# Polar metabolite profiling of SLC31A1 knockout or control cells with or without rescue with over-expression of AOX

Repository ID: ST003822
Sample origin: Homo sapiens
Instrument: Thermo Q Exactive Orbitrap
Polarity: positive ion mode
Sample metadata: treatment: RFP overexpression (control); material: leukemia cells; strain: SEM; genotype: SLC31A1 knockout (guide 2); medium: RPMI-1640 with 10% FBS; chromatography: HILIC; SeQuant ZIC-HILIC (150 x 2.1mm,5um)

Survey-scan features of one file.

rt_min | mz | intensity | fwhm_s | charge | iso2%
18.04 | 102.128 | 1.0e5 | 27 | - | -
18.04 | 74.060 | 9.7e4 | 16 | - | -
18.04 | 88.112 | 8.8e4 | 12 | - | -
18.07 | 761.788 | 2.0e5 | 25 | - | -
18.07 | 689.767 | 1.5e5 | 21 | - | -
18.09 | 286.928 | 2.2e5 | 34 | - | -
18.09 | 235.015 | 1.7e5 | 13 | - | -
18.09 | 226.936 | 1.1e5 | 16 | - | -
18.09 | 484.843 | 1.1e5 | 12 | - | -
18.12 | 136.021 | 9.2e4 | 16 | - | -
18.12 | 112.112 | 7.4e4 | 19 | - | -
18.12 | 113.071 | 5.4e4 | 28 | - | -
18.14 | 123.055 | 3.2e5 | 6 | - | -
18.14 | 186.944 | 1.5e5 | 19 | - | -
18.14 | 172.153 | 1.1e5 | 118 | - | -
18.14 | 185.092 | 1.0e5 | 117 | - | -
18.16 | 84.963 | 2.1e5 | 7 | - | -
18.16 | 378.878 | 1.4e5 | 16 | - | -
18.16 | 128.940 | 1.3e5 | 12 | - | -
18.16 | 735.804 | 8.2e4 | 12 | - | -
18.16 | 89.107 | 7.7e4 | 19 | - | -
18.16 | 757.782 | 6.0e4 | 9 | - | -
18.19 | 136.062 | 1.7e5 | 117 | - | -
18.19 | 144.982 | 1.1e5 | 114 | - | -
18.19 | 352.899 | 1.1e5 | 9 | - | -
18.19 | 190.050 | 8.9e4 | 116 | - | -
18.19 | 158.165 | 8.8e4 | 85 | - | -
18.19 | 378.904 | 4.2e4 | 10 | - | -
18.21 | 180.964 | 2.7e5 | 22 | - | -
18.21 | 111.055 | 2.0e5 | 138 | - | -
18.21 | 160.181 | 7.1e4 | 108 | - | -
18.24 | 630.780 | 2.8e5 | 12 | - | -
18.24 | 838.757 | 1.4e5 | 12 | - | -
18.24 | 736.745 | 1.3e5 | 15 | - | -
18.24 | 780.705 | 1.0e5 | 7 | - | -
18.24 | 171.138 | 9.8e4 | 113 | - | -
18.24 | 842.705 | 8.3e4 | 7 | - | -
18.24 | 714.735 | 8.1e4 | 7 | - | -
18.24 | 944.723 | 8.0e4 | 10 | - | -
18.24 | 155.045 | 4.9e4 | 107 | - | -
18.26 | 524.820 | 4.1e5 | 12 | - | -
18.26 | 586.819 | 3.3e5 | 13 | - | -
18.26 | 648.818 | 3.0e5 | 12 | - | -
18.26 | 564.836 | 3.0e5 | 15 | - | -
18.26 | 692.779 | 2.9e5 | 9 | - | -
18.26 | 670.801 | 2.7e5 | 13 | - | -
18.26 | 732.799 | 2.6e5 | 9 | - | -
18.26 | 140.972 | 2.5e5 | 53 | - | -
18.26 | 330.876 | 2.4e5 | 16 | - | -
18.26 | 652.764 | 2.2e5 | 10 | - | -
18.26 | 714.762 | 2.1e5 | 13 | - | -
18.26 | 608.776 | 2.0e5 | 12 | - | -
18.26 | 674.741 | 1.9e5 | 12 | - | -
18.26 | 436.839 | 1.8e5 | 15 | - | -
18.26 | 626.835 | 1.7e5 | 9 | - | -
18.26 | 922.746 | 1.6e5 | 7 | - | -
18.26 | 710.816 | 1.5e5 | 12 | - | -
18.26 | 900.762 | 1.4e5 | 12 | - | -
18.26 | 816.781 | 1.4e5 | 12 | - | -
18.26 | 776.759 | 1.3e5 | 9 | - | -
18.26 | 798.744 | 1.2e5 | 9 | - | -
18.26 | 820.727 | 1.1e5 | 9 | - | -
18.26 | 984.745 | 1.0e5 | 10 | - | -
18.26 | 130.159 | 8.3e4 | 49 | - | -
18.26 | 504.837 | 6.0e4 | 9 | - | -
18.26 | 504.812 | 5.7e4 | 7 | - | -
18.26 | 420.854 | 5.5e4 | 10 | - | -
18.26 | 544.858 | 3.6e4 | 10 | - | -
18.29 | 542.858 | 4.1e5 | 15 | - | -
18.29 | 546.803 | 2.5e5 | 15 | - | -
18.29 | 608.802 | 2.3e5 | 15 | - | -
18.29 | 754.777 | 2.2e5 | 7 | - | -
18.29 | 144.932 | 1.9e5 | 24 | - | -
18.29 | 464.817 | 9.3e4 | 13 | - | -
18.29 | 374.891 | 7.3e4 | 16 | - | -
18.29 | 188.092 | 6.7e4 | 110 | - | -
18.29 | 758.722 | 6.6e4 | 10 | - | -
18.29 | 175.090 | 5.2e4 | 104 | - | -
18.29 | 86.060 | 5.1e4 | 113 | - | -
18.29 | 138.055 | 4.8e4 | 80 | - | -
18.29 | 146.929 | 4.6e4 | 12 | - | -
18.29 | 296.131 | 4.2e4 | 67 | - | -
18.31 | 396.872 | 4.0e5 | 15 | - | -
18.31 | 144.933 | 2.7e5 | 6 | - | -
18.31 | 770.752 | 1.3e5 | 9 | - | -
18.31 | 832.755 | 8.7e4 | 12 | - | -
18.31 | 184.181 | 7.9e4 | 55 | - | -
18.31 | 458.874 | 6.4e4 | 15 | - | -
18.31 | 315.174 | 4.8e4 | 52 | - | -
18.31 | 222.917 | 4.7e4 | 36 | - | -
18.31 | 230.908 | 4.0e4 | 9 | - | -
18.34 | 584.756 | 2.8e5 | 14 | - | -
18.34 | 518.812 | 2.4e5 | 18 | - | -
18.34 | 602.794 | 1.8e5 | 14 | - | -
18.34 | 646.754 | 1.7e5 | 10 | - | -
18.34 | 414.819 | 1.6e5 | 14 | - | -
18.34 | 708.753 | 1.4e5 | 12 | - | -
18.34 | 686.770 | 1.4e5 | 15 | - | -
18.34 | 562.774 | 1.4e5 | 12 | - | -
18.34 | 624.772 | 1.3e5 | 15 | - | -
18.34 | 668.738 | 1.2e5 | 13 | - | -
18.34 | 690.716 | 1.1e5 | 11 | - | -
18.34 | 624.746 | 1.1e5 | 14 | - | -
18.34 | 189.196 | 9.7e4 | 117 | - | -
18.34 | 938.721 | 9.6e4 | 11 | - | -
18.34 | 854.732 | 9.5e4 | 11 | - | -
18.34 | 792.733 | 7.5e4 | 9 | - | -
18.34 | 226.910 | 7.1e4 | 15 | - | -
18.34 | 836.697 | 6.0e4 | 15 | - | -
18.34 | 314.890 | 5.9e4 | 10 | - | -
18.34 | 520.785 | 5.2e4 | 12 | - | -
18.34 | 166.097 | 4.8e4 | 104 | - | -
18.34 | 270.900 | 4.5e4 | 17 | - | -
18.34 | 122.006 | 3.7e4 | 8 | - | -
18.34 | 266.923 | 3.6e4 | 9 | - | -
18.34 | 114.055 | 3.3e4 | 104 | - | -
18.36 | 228.909 | 3.9e5 | 20 | - | -
18.36 | 434.829 | 3.3e5 | 18 | - | -
18.36 | 456.811 | 3.3e5 | 14 | - | -
18.36 | 518.786 | 2.9e5 | 15 | - | -
18.36 | 664.792 | 2.0e5 | 15 | - | -
18.36 | 540.795 | 1.8e5 | 15 | - | -
18.36 | 600.731 | 1.7e5 | 26 | - | -
18.36 | 730.736 | 1.1e5 | 9 | - | -
18.36 | 160.894 | 1.0e5 | 5 | - | -
18.36 | 724.728 | 1.0e5 | 11 | - | -
18.36 | 480.791 | 9.4e4 | 17 | - | -
18.36 | 346.849 | 9.3e4 | 14 | - | -
18.36 | 684.708 | 9.1e4 | 27 | - | -
18.36 | 642.808 | 7.7e4 | 18 | - | -
18.36 | 75.055 | 5.2e4 | 108 | - | -
18.36 | 332.894 | 4.9e4 | 16 | - | -
18.36 | 768.690 | 4.6e4 | 24 | - | -
18.39 | 496.830 | 2.9e5 | 20 | - | -
18.39 | 144.923 | 2.8e5 | 15 | - | -
18.39 | 412.847 | 2.2e5 | 20 | - | -
18.39 | 290.910 | 1.1e5 | 15 | - | -
18.39 | 578.749 | 9.4e4 | 29 | - | -
18.39 | 352.844 | 9.0e4 | 23 | - | -
18.39 | 746.711 | 8.8e4 | 18 | - | -
18.39 | 786.726 | 7.8e4 | 12 | - | -
18.39 | 144.918 | 7.4e4 | 11 | - | -
18.39 | 848.724 | 6.2e4 | 9 | - | -
18.39 | 640.720 | 5.9e4 | 11 | - | -
18.39 | 452.814 | 5.7e4 | 17 | - | -
18.39 | 752.715 | 5.4e4 | 11 | - | -
18.39 | 157.134 | 5.2e4 | 40 | - | -
18.39 | 970.662 | 5.0e4 | 12 | - | -
18.39 | 162.076 | 4.1e4 | 99 | - | -
18.39 | 602.730 | 4.1e4 | 9 | - | -
18.39 | 116.071 | 4.1e4 | 105 | - | -
18.39 | 892.691 | 3.6e4 | 11 | - | -
18.39 | 247.166 | 3.5e4 | 37 | - | -
18.41 | 494.767 | 3.8e5 | 23 | - | -
18.41 | 558.828 | 2.5e5 | 17 | - | -
18.41 | 144.933 | 2.4e5 | 18 | - | -
18.41 | 580.811 | 2.1e5 | 15 | - | -
18.41 | 240.886 | 2.1e5 | 21 | - | -
18.41 | 512.804 | 1.9e5 | 21 | - | -
18.41 | 534.761 | 1.7e5 | 23 | - | -
18.41 | 596.786 | 1.6e5 | 20 | - | -
18.41 | 680.762 | 1.2e5 | 21 | - | -
18.41 | 748.768 | 8.9e4 | 15 | - | -
18.41 | 640.747 | 8.8e4 | 29 | - | -
18.41 | 764.743 | 8.7e4 | 20 | - | -
18.41 | 662.730 | 8.6e4 | 29 | - | -
18.41 | 594.723 | 8.4e4 | 18 | - | -
18.41 | 512.739 | 8.2e4 | 20 | - | -
18.41 | 498.829 | 6.4e4 | 12 | - | -
18.41 | 706.691 | 6.4e4 | 18 | - | -
18.41 | 138.919 | 6.3e4 | 27 | - | -
18.41 | 700.682 | 5.0e4 | 23 | - | -
18.41 | 576.801 | 4.8e4 | 17 | - | -
18.41 | 536.759 | 4.8e4 | 21 | - | -
18.41 | 474.847 | 4.2e4 | 20 | - | -
18.41 | 436.826 | 4.1e4 | 21 | - | -
18.41 | 158.081 | 4.1e4 | 99 | - | -
18.41 | 124.039 | 4.0e4 | 26 | - | -
18.41 | 560.827 | 3.7e4 | 21 | - | -
18.41 | 79.990 | 3.6e4 | 20 | - | -
18.41 | 246.882 | 3.5e4 | 20 | - | -
18.41 | 286.874 | 3.3e4 | 15 | - | -
18.41 | 520.810 | 3.2e4 | 14 | - | -
18.41 | 284.844 | 3.0e4 | 8 | - | -
18.41 | 179.064 | 2.6e4 | 59 | - | -
18.44 | 328.865 | 3.8e5 | 21 | - | -
18.44 | 80.954 | 2.7e5 | 26 | - | -
18.44 | 244.883 | 2.4e5 | 21 | - | -
18.44 | 510.741 | 2.3e5 | 20 | - | -
18.44 | 450.803 | 2.0e5 | 20 | - | -
18.44 | 472.785 | 1.8e5 | 23 | - | -
18.44 | 428.819 | 1.7e5 | 17 | - | -
18.44 | 284.876 | 1.6e5 | 20 | - | -
18.44 | 528.778 | 1.1e5 | 20 | - | -
18.44 | 616.701 | 1.1e5 | 23 | - | -
18.44 | 496.766 | 1.0e5 | 21 | - | -
18.44 | 556.765 | 8.8e4 | 24 | - | -
18.44 | 802.701 | 7.7e4 | 21 | - | -
18.44 | 740.702 | 7.7e4 | 20 | - | -
18.44 | 368.818 | 7.3e4 | 18 | - | -
